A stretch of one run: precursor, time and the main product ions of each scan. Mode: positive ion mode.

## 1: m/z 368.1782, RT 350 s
{91.054, 32}  {100.967, 32}  {107.082, 33}  {116.985, 40}  {158.997, 75}
{203.055, 41}  {211.070, 32}  {212.055, 33}  {217.068, 33}  {231.073, 62}
{237.023, 36}  {249.079, 206}  {254.078, 33}  {259.127, 49}  {267.090, 733}
{268.096, 49}  {285.098, 1000}  {286.101, 110}  {289.145, 67}  {307.157, 57}
{333.136, 36}  {339.215, 32}

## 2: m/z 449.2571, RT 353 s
{81.069, 49}  {91.049, 37}  {93.069, 62}  {95.084, 210}  {107.083, 32}
{109.099, 93}  {112.998, 458}  {121.099, 35}  {133.101, 75}  {135.117, 39}
{137.096, 36}  {137.131, 55}  {147.116, 63}  {161.132, 32}  {163.145, 34}
{169.025, 182}  {175.146, 49}  {187.039, 39}  {263.240, 34}  {337.272, 1000}
{338.279, 208}  {339.282, 47}

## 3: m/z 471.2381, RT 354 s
{107.085, 109}  {109.100, 200}  {121.100, 198}  {123.118, 114}  {134.981, 690}
{135.116, 102}  {136.987, 57}  {147.116, 81}  {150.948, 51}  {153.049, 53}
{161.129, 83}  {163.144, 87}  {172.950, 50}  {191.007, 49}  {209.013, 76}
{245.027, 48}  {263.240, 60}  {337.199, 106}  {337.275, 1000}  {338.279, 257}
{359.254, 105}  {471.244, 104}

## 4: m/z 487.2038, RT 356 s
{150.944, 219}  {168.954, 215}  {186.965, 402}  {190.963, 118}  {204.978, 1000}
{224.982, 95}  {228.983, 104}  {242.993, 236}  {261.008, 147}  {319.194, 440}
{320.193, 219}  {337.206, 945}  {338.208, 111}  {354.919, 131}  {392.934, 141}
{401.167, 229}  {413.178, 105}  {431.194, 84}  {455.185, 184}  {469.201, 91}
{473.198, 415}  {474.203, 105}

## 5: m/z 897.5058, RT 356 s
{169.024, 131}  {187.036, 56}  {263.240, 31}  {337.273, 1000}  {338.277, 215}
{339.279, 37}

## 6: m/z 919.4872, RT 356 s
{134.981, 193}  {337.274, 292}  {338.280, 47}  {359.256, 58}  {471.249, 1000}
{472.250, 248}  {473.254, 75}

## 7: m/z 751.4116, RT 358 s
{135.078, 168}  {183.071, 180}  {207.138, 219}  {283.144, 311}  {284.156, 206}
{307.182, 190}  {311.107, 192}  {339.125, 182}  {340.138, 214}  {341.169, 208}
{440.178, 162}  {487.332, 156}  {491.260, 1000}  {492.259, 385}  {493.251, 206}
{501.224, 455}  {502.235, 184}  {622.042, 162}  {631.301, 200}  {643.247, 208}
{749.269, 164}  {749.404, 174}

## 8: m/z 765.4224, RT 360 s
{147.119, 559}  {184.074, 330}  {269.150, 238}  {333.156, 264}  {337.212, 443}
{380.111, 235}  {471.259, 522}  {473.204, 791}  {487.214, 690}  {519.292, 1000}
{520.288, 290}  {721.920, 249}  {747.421, 385}  {762.416, 244}  {763.429, 330}

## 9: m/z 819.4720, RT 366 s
{117.070, 39}  {121.103, 31}  {147.110, 36}  {255.217, 39}  {288.207, 46}
{307.228, 35}  {335.255, 36}  {351.222, 45}  {367.172, 31}  {385.184, 30}
{491.259, 141}  {492.269, 33}  {569.310, 52}  {640.458, 39}  {641.424, 34}
{799.616, 35}  {816.462, 47}  {816.634, 199}  {817.385, 33}  {817.467, 251}
{817.640, 203}  {819.484, 1000}

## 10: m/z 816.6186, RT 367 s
{127.038, 393}  {147.115, 453}  {171.114, 412}  {209.076, 341}  {229.150, 453}
{255.181, 315}  {255.211, 652}  {295.201, 329}  {307.223, 487}  {308.221, 337}
{337.231, 307}  {383.167, 326}  {385.185, 397}  {445.229, 344}  {487.204, 412}
{491.265, 1000}  {492.261, 311}  {501.355, 315}  {505.247, 412}  {523.250, 408}
{535.294, 408}  {551.277, 446}

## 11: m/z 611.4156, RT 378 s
{95.083, 72}  {189.093, 52}  {213.043, 57}  {221.157, 51}  {223.142, 68}
{273.048, 51}  {301.099, 87}  {317.153, 71}  {317.207, 1000}  {318.216, 278}
{351.187, 115}  {369.196, 119}

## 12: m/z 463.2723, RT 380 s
{81.068, 32}  {93.069, 31}  {95.084, 85}  {98.983, 117}  {105.068, 33}
{107.083, 49}  {109.099, 110}  {121.100, 54}  {123.113, 33}  {127.013, 131}
{133.100, 51}  {135.116, 60}  {147.116, 59}  {149.131, 44}  {155.010, 197}
{161.129, 38}  {175.150, 32}  {183.040, 151}  {201.050, 84}  {263.237, 41}
{337.273, 1000}  {338.277, 224}

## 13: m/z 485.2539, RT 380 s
{95.082, 63}  {109.100, 101}  {111.070, 37}  {121.098, 73}  {123.117, 65}
{134.107, 46}  {135.116, 138}  {147.116, 63}  {148.996, 1000}  {150.003, 52}
{175.150, 60}  {186.966, 36}  {223.034, 89}  {263.236, 53}  {285.104, 46}
{337.178, 35}  {337.274, 750}  {338.270, 89}  {359.254, 42}  {360.257, 34}
{473.181, 37}  {485.260, 257}

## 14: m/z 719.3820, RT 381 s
{93.070, 71}  {119.084, 79}  {161.134, 85}  {183.101, 64}  {241.194, 67}
{249.110, 136}  {257.137, 66}  {259.204, 130}  {261.221, 70}  {281.174, 155}
{333.239, 120}  {335.264, 58}  {337.280, 65}  {441.172, 1000}  {442.179, 131}
{469.201, 78}  {491.261, 214}  {492.263, 128}  {519.289, 619}  {520.296, 205}
{557.338, 69}  {717.382, 893}

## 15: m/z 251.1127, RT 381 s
{97.066, 50}  {118.919, 228}  {136.930, 501}  {140.922, 49}  {154.941, 430}
{164.959, 161}  {172.949, 518}  {190.962, 1000}  {194.956, 48}  {198.971, 56}
{200.962, 52}  {200.984, 96}  {213.975, 59}  {218.991, 356}  {246.991, 51}

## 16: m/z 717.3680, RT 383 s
{119.085, 55}  {135.120, 67}  {151.104, 48}  {249.111, 347}  {250.116, 56}
{251.124, 161}  {257.140, 64}  {307.223, 103}  {308.232, 71}  {333.159, 47}
{335.252, 50}  {337.273, 102}  {441.174, 231}  {442.171, 74}  {467.190, 232}
{469.195, 101}  {491.262, 1000}  {492.265, 251}  {502.226, 63}  {519.296, 109}
{555.324, 50}  {557.339, 57}

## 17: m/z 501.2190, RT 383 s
{136.934, 72}  {154.941, 128}  {164.962, 194}  {182.974, 171}  {190.963, 130}
{200.984, 441}  {218.993, 1000}  {222.999, 71}  {239.001, 94}  {241.013, 87}
{257.008, 402}  {258.016, 66}  {261.005, 88}  {319.197, 237}  {337.203, 608}
{338.204, 180}  {427.187, 81}  {451.203, 60}  {455.187, 110}  {473.197, 306}
{483.221, 115}  {501.224, 71}

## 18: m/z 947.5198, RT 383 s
{148.996, 271}  {337.269, 113}  {485.262, 1000}  {486.266, 338}  {487.266, 52}

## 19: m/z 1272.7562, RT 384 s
{127.038, 136}  {239.240, 156}  {255.212, 421}  {273.228, 122}  {343.110, 122}
{383.280, 418}  {398.344, 275}  {399.343, 216}  {401.290, 1000}  {402.297, 142}
{416.352, 895}  {759.064, 127}  {816.637, 196}  {817.647, 201}

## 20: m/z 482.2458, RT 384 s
{79.055, 88}  {93.068, 122}  {95.083, 263}  {105.067, 86}  {107.086, 231}
{109.101, 229}  {119.089, 139}  {121.098, 131}  {133.099, 137}  {137.132, 68}
{147.116, 89}  {148.996, 1000}  {167.009, 76}  {218.995, 87}  {223.036, 97}
{245.227, 105}  {257.007, 90}  {319.263, 70}  {337.218, 119}  {337.273, 923}
{338.276, 107}  {359.257, 89}

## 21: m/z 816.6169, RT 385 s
{107.085, 97}  {109.101, 100}  {114.090, 241}  {124.112, 119}  {147.116, 212}
{159.115, 113}  {161.130, 329}  {173.128, 217}  {239.235, 353}  {240.245, 99}
{255.211, 1000}  {256.214, 207}  {335.257, 174}  {337.281, 112}  {383.287, 137}
{401.290, 262}  {473.194, 132}  {485.269, 108}  {489.350, 165}  {501.234, 106}
{798.623, 446}  {799.616, 232}

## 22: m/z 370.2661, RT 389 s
{79.055, 38}  {85.067, 36}  {93.068, 136}  {103.054, 64}  {109.104, 31}
{120.992, 37}  {121.063, 1000}  {122.063, 39}  {123.114, 32}  {136.078, 47}
{148.971, 32}  {149.130, 51}  {164.068, 50}  {184.099, 32}  {185.987, 33}
{212.914, 34}  {258.982, 31}  {285.096, 33}  {286.107, 32}  {296.934, 36}

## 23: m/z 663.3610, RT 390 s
{117.066, 26}  {129.053, 25}  {133.099, 26}  {147.118, 32}  {159.118, 32}
{173.119, 28}  {195.100, 31}  {207.103, 31}  {223.091, 43}  {229.137, 39}
{297.177, 31}  {307.143, 30}  {307.224, 25}  {309.133, 33}  {331.181, 33}
{339.222, 36}  {413.180, 215}  {414.173, 25}  {491.260, 289}  {492.267, 85}
{622.026, 93}  {663.368, 1000}

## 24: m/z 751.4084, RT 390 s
{101.027, 152}  {121.107, 154}  {181.085, 157}  {197.124, 140}  {311.269, 140}
{363.137, 140}  {473.200, 1000}  {474.204, 366}  {506.732, 138}  {519.295, 297}
{748.430, 265}  {749.425, 353}  {749.479, 196}

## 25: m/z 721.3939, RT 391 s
{91.057, 239}  {184.075, 226}  {209.123, 250}  {221.178, 226}  {229.075, 234}
{283.155, 340}  {294.211, 234}  {309.240, 389}  {312.271, 217}  {393.247, 220}
{469.206, 856}  {470.204, 245}  {492.264, 231}  {493.274, 753}  {718.384, 780}
{719.396, 1000}

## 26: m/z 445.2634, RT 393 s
{98.983, 288}  {107.082, 42}  {109.098, 46}  {155.008, 1000}  {161.130, 51}
{183.041, 356}  {215.004, 46}  {245.225, 46}  {261.896, 53}  {313.278, 104}

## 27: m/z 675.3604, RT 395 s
{95.049, 109}  {97.102, 105}  {103.036, 131}  {135.083, 143}  {147.114, 106}
{211.092, 146}  {227.125, 288}  {259.134, 121}  {267.161, 129}  {273.187, 220}
{301.096, 146}  {307.196, 147}  {307.234, 326}  {361.240, 279}  {425.177, 408}
{427.181, 109}  {437.208, 106}  {489.716, 121}  {491.261, 1000}  {492.266, 221}
{515.335, 181}

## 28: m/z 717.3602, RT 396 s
{101.023, 79}  {116.052, 78}  {148.078, 88}  {219.138, 113}  {237.114, 77}
{249.107, 78}  {299.170, 76}  {301.183, 73}  {307.211, 112}  {317.191, 80}
{335.188, 101}  {335.244, 103}  {343.159, 75}  {385.212, 84}  {467.188, 757}
{468.187, 127}  {469.192, 94}  {491.261, 1000}  {492.260, 213}  {493.273, 82}
{555.332, 78}  {668.269, 99}

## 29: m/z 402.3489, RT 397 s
{115.961, 71}  {116.972, 34}  {117.956, 34}  {118.964, 41}  {119.146, 67}
{133.971, 91}  {135.967, 44}  {154.962, 33}  {200.984, 38}  {247.924, 38}
{283.263, 1000}  {284.264, 111}  {289.934, 62}  {319.979, 34}  {333.947, 37}
{339.221, 72}  {353.957, 43}  {373.960, 43}  {375.967, 46}  {393.960, 57}
{395.969, 77}  {397.959, 49}

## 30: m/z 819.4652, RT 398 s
{171.112, 386}  {195.101, 505}  {291.202, 564}  {519.289, 584}  {520.295, 505}
{541.257, 1000}  {542.266, 836}  {817.438, 391}  {817.482, 599}

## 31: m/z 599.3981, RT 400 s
{121.099, 65}  {137.092, 52}  {145.100, 93}  {147.078, 69}  {151.074, 59}
{157.101, 109}  {163.112, 70}  {165.090, 535}  {171.116, 90}  {181.121, 66}
{183.116, 108}  {185.132, 86}  {203.143, 240}  {211.147, 89}  {221.153, 1000}
{222.158, 121}  {247.167, 187}  {287.198, 116}  {299.201, 63}  {365.246, 52}
{391.261, 54}  {419.299, 54}

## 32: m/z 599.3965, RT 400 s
{119.084, 70}  {135.079, 66}  {147.079, 127}  {151.074, 67}  {157.100, 86}
{161.132, 60}  {163.110, 80}  {165.090, 600}  {166.092, 101}  {171.116, 105}
{183.116, 118}  {203.142, 264}  {204.145, 63}  {211.145, 61}  {221.153, 1000}
{222.157, 177}  {247.169, 161}  {287.199, 134}  {327.231, 67}  {391.260, 69}
{419.295, 78}  {427.286, 79}

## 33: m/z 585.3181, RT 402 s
{95.084, 56}  {109.099, 173}  {111.114, 56}  {123.115, 69}  {137.135, 43}
{190.997, 58}  {249.255, 70}  {267.268, 446}  {268.270, 104}  {285.278, 146}
{341.304, 1000}  {342.307, 157}  {343.312, 43}  {558.017, 94}

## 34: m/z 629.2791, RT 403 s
{183.107, 1000}  {239.149, 681}  {269.128, 984}  {270.989, 815}  {291.192, 756}
{387.294, 664}  {627.267, 1000}

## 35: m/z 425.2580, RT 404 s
{95.084, 33}  {98.976, 37}  {107.087, 45}  {112.998, 1000}  {114.003, 31}
{117.089, 43}  {121.094, 33}  {123.116, 39}  {136.915, 32}  {137.129, 36}
{150.966, 47}  {168.996, 39}  {169.025, 883}  {170.029, 40}  {187.038, 60}
{239.239, 54}  {257.240, 55}  {313.214, 73}  {313.272, 889}  {314.275, 242}

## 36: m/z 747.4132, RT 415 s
{93.067, 40}  {131.080, 39}  {135.120, 38}  {163.147, 40}  {193.123, 64}
{220.097, 41}  {243.080, 61}  {251.127, 67}  {261.230, 70}  {283.023, 73}
{285.099, 86}  {309.167, 71}  {335.258, 215}  {382.210, 40}  {469.202, 413}
{470.205, 64}  {497.313, 92}  {519.294, 1000}  {520.296, 333}  {521.303, 73}
{582.437, 44}  {585.382, 73}

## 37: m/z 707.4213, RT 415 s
{107.084, 119}  {109.100, 70}  {121.101, 97}  {131.084, 64}  {135.117, 69}
{145.103, 59}  {147.115, 136}  {175.112, 140}  {181.124, 58}  {193.122, 631}
{194.123, 122}  {211.132, 1000}  {212.136, 61}  {261.221, 129}  {267.159, 174}
{285.167, 169}  {335.257, 959}  {336.263, 178}  {429.207, 156}  {545.383, 502}
{546.385, 131}  {689.426, 160}

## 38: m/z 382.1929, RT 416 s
{97.028, 70}  {101.019, 47}  {109.098, 60}  {145.099, 51}  {165.088, 67}
{174.990, 44}  {175.105, 63}  {176.985, 45}  {203.016, 54}  {203.058, 83}
{241.068, 59}  {249.081, 173}  {253.078, 66}  {267.092, 633}  {271.085, 43}
{273.108, 50}  {285.100, 1000}  {286.104, 170}  {303.112, 65}  {317.180, 126}
{335.185, 66}  {339.220, 162}

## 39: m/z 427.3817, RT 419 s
{93.057, 35}  {112.998, 110}  {169.028, 57}  {309.278, 32}  {313.275, 90}
{314.274, 31}  {317.155, 36}  {324.264, 31}  {324.325, 1000}  {325.330, 113}
{326.330, 48}

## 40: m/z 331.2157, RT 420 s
{91.055, 61}  {117.069, 81}  {119.083, 1000}  {120.087, 111}  {201.039, 43}
{203.101, 62}  {204.108, 49}  {212.234, 223}  {214.255, 52}

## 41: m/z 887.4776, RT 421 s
{123.116, 252}  {193.120, 177}  {203.018, 257}  {211.130, 225}  {239.232, 232}
{267.167, 223}  {285.099, 432}  {286.175, 198}  {312.063, 177}  {313.275, 366}
{332.075, 184}  {341.094, 207}  {347.095, 218}  {561.409, 182}  {631.258, 1000}
{632.267, 268}  {659.354, 577}  {660.371, 186}  {725.437, 273}  {747.426, 382}

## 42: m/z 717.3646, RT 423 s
{101.024, 151}  {161.132, 150}  {189.089, 150}  {255.126, 243}  {261.225, 215}
{301.101, 221}  {307.175, 170}  {313.265, 151}  {335.263, 187}  {337.272, 187}
{342.160, 215}  {439.154, 1000}  {440.178, 191}  {519.291, 473}  {520.287, 172}
{580.259, 148}

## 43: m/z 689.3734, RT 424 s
{97.028, 56}  {109.061, 51}  {131.085, 56}  {175.118, 39}  {178.094, 52}
{184.071, 136}  {211.126, 58}  {221.119, 115}  {285.109, 76}  {307.225, 50}
{314.283, 44}  {333.156, 104}  {405.370, 41}  {439.198, 112}  {440.180, 42}
{491.220, 106}  {491.262, 222}  {492.263, 95}  {527.357, 61}  {602.024, 50}
{622.028, 124}  {689.384, 1000}

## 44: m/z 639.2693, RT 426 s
{339.215, 252}  {357.224, 113}  {451.212, 226}  {491.204, 115}  {523.224, 221}
{536.258, 120}  {550.274, 113}  {551.261, 237}  {561.269, 175}  {564.240, 160}
{579.257, 637}  {580.256, 187}  {581.262, 199}  {595.256, 183}  {607.256, 130}
{609.269, 139}  {610.285, 262}  {611.281, 270}  {621.263, 213}  {622.273, 208}
{624.256, 1000}  {625.259, 331}

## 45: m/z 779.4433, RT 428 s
{149.011, 25}  {207.966, 27}  {265.111, 26}  {283.155, 35}  {296.194, 28}
{501.220, 61}  {519.294, 147}  {539.574, 29}  {622.017, 40}  {663.375, 84}
{779.454, 1000}

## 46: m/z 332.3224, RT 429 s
{91.052, 447}  {92.052, 96}  {119.084, 708}  {203.107, 67}  {212.237, 61}
{240.270, 1000}  {241.268, 241}  {242.275, 90}  {330.304, 61}

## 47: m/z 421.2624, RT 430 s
{98.982, 419}  {155.009, 1000}  {156.017, 62}  {173.019, 42}  {183.040, 398}
{184.046, 38}  {193.002, 37}  {337.203, 36}  {349.162, 50}

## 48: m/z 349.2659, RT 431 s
{109.061, 33}  {123.079, 111}  {179.143, 1000}  {180.145, 136}  {349.270, 87}

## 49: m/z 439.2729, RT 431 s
{98.982, 326}  {109.100, 40}  {127.015, 177}  {137.133, 35}  {155.010, 579}
{156.015, 35}  {183.041, 668}  {184.047, 45}  {201.053, 112}  {217.076, 31}
{313.273, 1000}  {314.278, 194}  {315.273, 37}

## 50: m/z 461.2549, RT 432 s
{139.072, 84}  {148.997, 865}  {176.990, 121}  {223.036, 452}  {259.213, 84}
{303.094, 85}  {303.183, 103}  {313.272, 1000}  {314.275, 219}  {331.402, 93}
{337.207, 84}  {337.270, 108}  {343.176, 110}  {353.267, 142}  {415.235, 99}

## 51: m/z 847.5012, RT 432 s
{209.109, 351}  {229.145, 314}  {235.156, 318}  {258.966, 347}  {274.214, 392}
{313.269, 641}  {314.281, 331}  {333.154, 812}  {335.258, 420}  {351.218, 894}
{375.253, 404}  {483.250, 400}  {484.254, 343}  {497.205, 314}  {497.320, 535}
{519.283, 1000}  {520.294, 363}  {569.293, 645}  {668.496, 343}  {844.489, 780}
{845.492, 363}

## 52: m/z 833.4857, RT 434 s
{133.044, 98}  {189.112, 106}  {239.000, 106}  {285.097, 118}  {291.193, 283}
{293.050, 107}  {349.278, 130}  {365.194, 124}  {365.228, 461}  {366.240, 121}
{413.130, 104}  {461.177, 108}  {461.275, 129}  {483.247, 307}  {491.261, 1000}
{492.257, 167}  {583.313, 107}  {831.475, 303}

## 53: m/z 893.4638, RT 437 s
{95.084, 518}  {97.064, 524}  {681.331, 1000}  {681.378, 567}  {682.338, 843}

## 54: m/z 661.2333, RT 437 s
{257.177, 49}  {306.281, 87}  {469.191, 51}  {513.171, 84}  {514.186, 73}
{515.177, 80}  {525.213, 221}  {526.216, 102}  {527.199, 126}  {555.180, 119}
{556.199, 92}  {557.197, 49}  {568.196, 48}  {574.239, 108}  {601.230, 1000}
{602.228, 452}  {603.188, 84}  {603.241, 116}  {604.242, 53}  {629.218, 403}
{630.224, 119}  {631.244, 90}

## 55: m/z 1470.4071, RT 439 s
{120.078, 150}  {254.116, 227}  {263.105, 144}  {267.147, 175}  {272.129, 117}
{280.130, 1000}  {281.130, 237}  {295.143, 453}  {397.278, 110}  {410.176, 107}
{427.195, 252}  {455.195, 136}  {473.200, 144}  {530.330, 114}  {590.255, 126}
{625.298, 113}  {659.286, 122}  {660.291, 105}  {791.326, 123}  {938.396, 119}
{939.410, 119}  {1051.497, 103}

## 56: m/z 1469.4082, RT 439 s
{120.079, 205}  {254.112, 166}  {263.103, 166}  {267.147, 85}  {280.129, 1000}
{281.130, 111}  {295.145, 121}  {341.148, 109}  {365.143, 188}  {425.186, 83}
{427.197, 302}  {455.186, 129}  {473.202, 145}  {484.223, 94}  {512.214, 138}
{590.259, 87}  {643.419, 111}  {659.276, 86}  {756.507, 91}  {938.404, 112}
{939.414, 85}  {1051.492, 105}

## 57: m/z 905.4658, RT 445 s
{367.175, 245}  {386.148, 215}  {553.265, 298}  {627.263, 528}  {666.009, 225}
{681.344, 1000}  {682.346, 199}  {847.531, 376}

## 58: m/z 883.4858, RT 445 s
{107.082, 62}  {119.084, 52}  {121.100, 46}  {133.093, 35}  {135.117, 34}
{147.115, 158}  {161.125, 63}  {171.112, 88}  {172.116, 38}  {189.127, 162}
{207.137, 308}  {261.220, 106}  {262.229, 35}  {269.153, 37}  {281.174, 640}
{282.184, 98}  {335.257, 1000}  {336.259, 164}  {541.321, 68}  {541.386, 835}
{542.390, 504}  {543.398, 42}

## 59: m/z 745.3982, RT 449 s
{105.069, 251}  {109.021, 137}  {133.103, 207}  {184.071, 150}  {211.136, 166}
{243.090, 174}  {249.111, 384}  {281.133, 135}  {335.263, 173}  {336.257, 217}
{342.167, 148}  {467.183, 360}  {468.184, 160}  {469.193, 212}  {488.218, 168}
{497.311, 140}  {519.291, 1000}  {534.223, 127}  {705.975, 158}  {743.453, 161}

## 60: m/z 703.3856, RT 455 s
{95.005, 222}  {95.090, 288}  {153.135, 282}  {184.070, 596}  {185.075, 288}
{193.124, 256}  {195.127, 333}  {251.123, 225}  {261.230, 285}  {283.162, 276}
{286.169, 282}  {413.306, 222}  {453.203, 943}  {491.259, 1000}  {492.267, 444}
{581.273, 265}  {622.028, 447}

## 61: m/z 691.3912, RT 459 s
{162.130, 65}  {184.067, 110}  {261.154, 68}  {307.142, 54}  {335.255, 86}
{357.241, 56}  {363.220, 70}  {413.176, 114}  {415.975, 54}  {499.992, 57}
{519.293, 181}  {520.281, 54}  {540.017, 120}  {582.006, 52}  {602.029, 97}
{630.462, 47}  {640.027, 52}  {649.990, 55}  {691.401, 1000}

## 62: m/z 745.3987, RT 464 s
{109.068, 119}  {109.098, 122}  {121.101, 171}  {161.132, 142}  {165.088, 122}
{204.102, 125}  {261.222, 134}  {262.136, 118}  {293.047, 113}  {297.080, 237}
{301.222, 113}  {317.183, 148}  {466.113, 112}  {467.185, 398}  {469.202, 136}
{519.294, 1000}  {594.278, 113}  {622.043, 186}

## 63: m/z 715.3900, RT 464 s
{127.036, 146}  {184.074, 184}  {185.038, 151}  {307.223, 229}  {465.208, 492}
{466.202, 135}  {491.261, 1000}  {492.266, 414}  {493.273, 151}  {685.282, 158}
{713.414, 163}

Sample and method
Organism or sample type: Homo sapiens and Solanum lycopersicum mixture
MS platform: maXis
Preparation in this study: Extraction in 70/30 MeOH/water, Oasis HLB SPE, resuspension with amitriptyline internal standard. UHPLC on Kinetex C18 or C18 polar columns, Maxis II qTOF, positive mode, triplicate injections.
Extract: 70/30 methanol/water, SPE Oasis HLB
Serum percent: 0
Material: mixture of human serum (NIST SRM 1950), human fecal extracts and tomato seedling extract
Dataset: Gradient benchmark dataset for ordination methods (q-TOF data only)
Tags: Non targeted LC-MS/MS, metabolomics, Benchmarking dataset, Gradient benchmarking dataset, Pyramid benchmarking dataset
